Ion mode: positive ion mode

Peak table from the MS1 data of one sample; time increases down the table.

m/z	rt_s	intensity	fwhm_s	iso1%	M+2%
239.963	43	4.9e1	4	-	-
226.905	43	3.9e1	3	-	-
540.861	43	3.9e1	2	-	-
152.039	43	3.4e1	4	-	-
110.268	43	3.3e1	3	-	-
308.886	43	3.2e1	3	-	-
201.975	44	9.3e1	4	-	-
263.933	44	8.8e1	4	-	-
151.952	44	6.0e1	3	20	61
412.912	44	5.1e1	3	-	-
105.964	44	3.8e1	4	-	-
216.947	44	3.6e1	3	-	-
151.949	44	5.7e1	4	-	-
291.849	47	1.3e2	2	-	-
294.842	47	1.3e2	3	-	-
876.490	48	1.3e2	2	-	-
196.048	49	1.3e2	2	-	-
376.793	50	1.2e2	2	-	-
105.112	51	1.2e2	4	-	-
104.357	51	1.0e2	2	-	-
102.055	52	8.5e1	4	-	-
252.011	52	3.7e1	3	-	-
642.953	52	3.6e1	4	-	-
189.136	52	3.1e1	2	-	-
604.996	52	5.3e1	5	-	-
348.770	53	3.9e1	3	-	-
219.026	53	6.8e1	4	-	-
115.087	53	3.2e1	3	-	-
293.055	54	3.5e1	4	-	-
203.149	55	9.7e1	3	-	-
427.085	55	8.1e1	3	-	-
343.120	56	1.3e2	2	-	-
365.091	56	1.1e2	4	-	-
133.060	56	8.8e1	4	-	-
491.170	56	6.4e1	3	-	-
162.078	56	5.4e1	4	-	-
541.115	56	5.4e1	2	-	-
157.014	56	5.2e1	15	-	-
106.048	56	4.9e1	6	-	-
953.187	56	4.1e1	3	-	-
